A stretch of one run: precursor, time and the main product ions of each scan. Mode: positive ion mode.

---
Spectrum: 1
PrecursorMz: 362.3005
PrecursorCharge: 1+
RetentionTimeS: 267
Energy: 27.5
productMz: [58.899, 66.074, 91.950, 102.870, 362.304]
rel: [1.4, 1.3, 2.0, 1.5, 100.0]

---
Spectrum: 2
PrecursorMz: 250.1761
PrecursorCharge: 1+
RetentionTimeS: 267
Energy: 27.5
productMz: [106.069, 121.885, 146.071, 250.178]
rel: [0.9, 0.8, 0.7, 100.0]

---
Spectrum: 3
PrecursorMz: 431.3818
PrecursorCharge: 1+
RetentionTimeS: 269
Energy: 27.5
productMz: [70.046, 91.952, 137.096, 163.923]
rel: [33.3, 100.0, 43.4, 40.3]

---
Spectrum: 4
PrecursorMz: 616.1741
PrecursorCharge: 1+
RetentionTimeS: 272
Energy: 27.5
productMz: [72.057, 91.952, 110.858, 294.229, 391.975, 526.504, 557.165, 616.179]
rel: [7.9, 20.7, 8.5, 9.1, 9.1, 9.9, 34.7, 100.0]

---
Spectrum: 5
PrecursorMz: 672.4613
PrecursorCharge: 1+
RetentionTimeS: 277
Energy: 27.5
productMz: [62.060, 87.886, 91.952, 97.093, 134.133, 199.849, 219.176, 260.221, 299.972, 313.275, 672.467]
rel: [4.8, 4.0, 17.1, 4.2, 5.2, 4.6, 22.7, 4.7, 5.1, 33.0, 100.0]

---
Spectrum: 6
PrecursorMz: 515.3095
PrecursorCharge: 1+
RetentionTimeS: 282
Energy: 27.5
productMz: [91.952, 106.105, 146.982, 281.072, 369.337, 515.312]
rel: [91.7, 16.4, 100.0, 18.5, 57.6, 70.2]

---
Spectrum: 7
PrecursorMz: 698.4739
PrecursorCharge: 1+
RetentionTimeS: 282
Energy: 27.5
productMz: [62.060, 91.951, 219.175, 339.291]
rel: [20.7, 23.4, 52.8, 100.0]

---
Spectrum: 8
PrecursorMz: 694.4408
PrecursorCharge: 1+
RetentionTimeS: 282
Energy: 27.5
productMz: [91.949, 91.954, 152.199, 184.074, 200.232, 415.223, 433.234, 476.276, 668.446]
rel: [10.4, 15.9, 7.1, 25.6, 6.7, 28.2, 100.0, 15.2, 9.9]

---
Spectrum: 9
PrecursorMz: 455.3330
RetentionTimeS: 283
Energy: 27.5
productMz: [75.923, 78.935, 91.949, 91.955, 192.962, 455.336]
rel: [2.9, 3.7, 6.7, 3.8, 3.3, 100.0]

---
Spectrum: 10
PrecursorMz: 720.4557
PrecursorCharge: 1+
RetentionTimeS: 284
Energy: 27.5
productMz: [51.027, 62.886, 75.037, 87.044, 89.060, 91.949, 91.954, 104.107, 120.967, 164.009, 184.074, 219.175, 339.291, 441.240, 459.250, 502.293]
rel: [5.7, 2.6, 2.5, 3.8, 4.4, 5.2, 6.3, 4.0, 3.2, 2.6, 24.0, 4.1, 8.5, 25.0, 100.0, 21.6]

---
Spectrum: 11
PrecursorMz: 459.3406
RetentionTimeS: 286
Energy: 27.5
productMz: [51.038, 74.081, 91.950, 145.924, 305.948, 353.354, 360.739, 459.344]
rel: [5.1, 2.8, 6.9, 2.8, 3.4, 2.9, 3.3, 100.0]

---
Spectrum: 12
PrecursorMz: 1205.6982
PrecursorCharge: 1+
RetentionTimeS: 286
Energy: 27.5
productMz: [91.952, 126.056, 133.088, 138.056, 144.066, 168.067, 186.077, 204.087, 309.672, 366.140, 436.380, 752.161, 985.360]
rel: [46.9, 26.9, 13.9, 23.4, 16.1, 17.9, 74.4, 100.0, 11.3, 42.0, 15.2, 12.3, 15.5]

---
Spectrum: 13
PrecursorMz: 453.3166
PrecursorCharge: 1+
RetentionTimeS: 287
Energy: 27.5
productMz: [80.949, 91.949, 91.953, 95.086, 131.085, 201.221, 290.174, 375.227, 453.320]
rel: [5.7, 6.6, 7.6, 6.1, 6.1, 4.5, 4.8, 5.2, 100.0]

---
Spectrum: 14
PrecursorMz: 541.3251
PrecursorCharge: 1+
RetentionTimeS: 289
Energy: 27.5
productMz: [91.948, 91.954, 111.968, 146.982, 541.327]
rel: [51.6, 56.5, 23.2, 42.0, 100.0]

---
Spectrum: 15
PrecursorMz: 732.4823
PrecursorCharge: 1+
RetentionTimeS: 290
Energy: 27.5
productMz: [86.009, 89.060, 91.951, 111.870, 123.987, 133.086, 148.004, 184.074, 244.175, 266.040, 270.742, 281.020, 383.153, 478.904, 502.263, 508.564, 564.837, 594.632, 641.737]
rel: [8.6, 17.6, 53.4, 9.0, 10.3, 17.6, 100.0, 58.7, 11.0, 10.5, 10.1, 11.5, 10.0, 10.9, 13.6, 16.4, 10.5, 10.3, 13.7]

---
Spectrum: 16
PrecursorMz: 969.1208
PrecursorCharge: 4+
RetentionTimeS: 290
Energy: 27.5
productMz: [309.279, 310.282, 318.472, 411.787, 427.806, 432.066, 436.261, 516.125, 549.371, 862.455, 1008.998]
rel: [100.0, 20.3, 17.5, 20.2, 17.4, 17.6, 19.5, 19.9, 23.5, 23.6, 26.7]

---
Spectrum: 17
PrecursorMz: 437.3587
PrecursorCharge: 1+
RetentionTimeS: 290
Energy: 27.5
productMz: [91.952, 120.880, 390.697, 437.361]
rel: [24.6, 11.2, 11.2, 100.0]

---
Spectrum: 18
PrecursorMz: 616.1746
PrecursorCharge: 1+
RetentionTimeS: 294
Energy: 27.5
productMz: [89.060, 91.949, 91.954, 182.215, 355.717, 409.336, 414.420, 420.293, 616.179]
rel: [20.6, 26.4, 28.7, 20.3, 16.4, 19.0, 17.1, 17.3, 100.0]

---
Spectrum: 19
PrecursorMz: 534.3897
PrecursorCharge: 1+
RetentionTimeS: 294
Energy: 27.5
productMz: [71.087, 72.062, 86.097, 91.948, 91.954, 110.015, 122.888, 128.974, 147.169, 374.201, 475.319, 534.391]
rel: [18.7, 23.9, 46.0, 48.6, 54.0, 24.9, 20.7, 20.7, 22.4, 25.4, 26.9, 100.0]

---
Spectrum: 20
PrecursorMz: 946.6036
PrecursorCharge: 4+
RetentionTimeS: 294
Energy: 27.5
productMz: [309.279, 337.215, 359.616, 1339.346, 2868.571]
rel: [100.0, 16.3, 16.8, 21.6, 29.8]

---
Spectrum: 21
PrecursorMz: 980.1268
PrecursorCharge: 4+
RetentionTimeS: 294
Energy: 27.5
productMz: [283.180, 285.673, 287.903, 291.416, 301.564, 309.281, 310.284, 471.480, 508.440, 887.648, 1327.425, 2751.647, 3617.165]
rel: [12.1, 11.5, 10.6, 10.8, 11.7, 100.0, 34.6, 14.8, 13.9, 17.2, 16.4, 20.4, 19.3]

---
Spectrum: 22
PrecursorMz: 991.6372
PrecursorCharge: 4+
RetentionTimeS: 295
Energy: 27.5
productMz: [283.264, 308.811, 309.279, 310.283, 319.414, 660.418, 938.487, 962.942, 2401.452, 2704.226, 3328.496]
rel: [17.1, 15.6, 100.0, 20.1, 15.0, 17.8, 20.8, 20.3, 26.0, 21.7, 28.4]

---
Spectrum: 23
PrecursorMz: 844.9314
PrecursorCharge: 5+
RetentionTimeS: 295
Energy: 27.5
productMz: [309.279, 310.283, 342.209, 457.059, 793.258, 945.130, 2293.854]
rel: [100.0, 30.5, 10.0, 11.7, 13.5, 16.5, 16.8]

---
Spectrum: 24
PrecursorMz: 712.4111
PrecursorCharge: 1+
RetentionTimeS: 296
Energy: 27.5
productMz: [59.075, 67.054, 86.097, 90.908, 91.952, 146.982, 338.681, 417.891, 421.855, 439.380, 461.361, 508.320, 585.350, 655.843, 710.361]
rel: [13.3, 12.3, 32.4, 11.6, 58.0, 100.0, 17.7, 15.5, 15.4, 23.1, 55.5, 16.1, 40.2, 14.6, 19.8]

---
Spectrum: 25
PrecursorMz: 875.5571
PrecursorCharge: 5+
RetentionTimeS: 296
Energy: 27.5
productMz: [309.280, 310.283, 356.366, 414.205, 485.541, 923.619, 1115.974]
rel: [100.0, 26.9, 12.4, 13.6, 15.0, 17.1, 18.4]

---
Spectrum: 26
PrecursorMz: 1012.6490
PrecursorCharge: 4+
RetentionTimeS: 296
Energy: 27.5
productMz: [309.280, 369.130, 465.896, 466.728, 493.954, 508.459, 538.332, 543.230, 2559.521, 4008.958]
rel: [100.0, 23.0, 21.6, 25.2, 29.3, 29.6, 25.6, 24.0, 36.3, 40.5]

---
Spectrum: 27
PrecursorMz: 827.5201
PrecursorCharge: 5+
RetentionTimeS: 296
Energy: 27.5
productMz: [283.266, 309.280, 310.285, 460.466, 504.621, 655.232, 668.990, 707.288, 904.238, 1089.908, 1245.422, 3156.007, 3809.277]
rel: [29.9, 100.0, 16.3, 15.8, 14.6, 17.0, 17.4, 17.3, 17.5, 18.6, 20.8, 28.2, 23.9]

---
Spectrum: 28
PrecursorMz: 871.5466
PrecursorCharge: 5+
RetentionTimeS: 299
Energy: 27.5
productMz: [309.281, 310.284, 382.637]
rel: [100.0, 21.6, 9.4]

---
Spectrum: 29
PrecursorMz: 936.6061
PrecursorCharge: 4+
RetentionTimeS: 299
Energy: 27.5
productMz: [268.976, 307.262, 309.280, 310.284, 374.498, 390.425, 410.936, 507.274, 508.473, 662.171, 898.478, 1499.330, 2077.964, 2405.787, 2546.292, 2633.605, 3695.730]
rel: [8.4, 15.2, 100.0, 10.2, 11.2, 10.0, 10.5, 10.8, 13.7, 11.7, 12.6, 13.6, 17.3, 14.4, 14.9, 18.2, 17.6]

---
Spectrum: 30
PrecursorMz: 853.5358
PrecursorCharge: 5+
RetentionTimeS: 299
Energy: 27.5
productMz: [309.279, 310.282, 538.634, 628.882]
rel: [100.0, 16.7, 11.8, 13.5]

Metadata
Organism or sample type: Mus musculus
Mass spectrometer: Thermo Q Exactive Orbitrap
This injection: treatment: dimethyl fumarate; medium: linoleic acid-enriched diet; material: blood plasma; diet: LA; chromatography: Reversed phase; Thermo Acclaim C30 (150 x 2.1mm,3um); sample source: Plasma
Dataset: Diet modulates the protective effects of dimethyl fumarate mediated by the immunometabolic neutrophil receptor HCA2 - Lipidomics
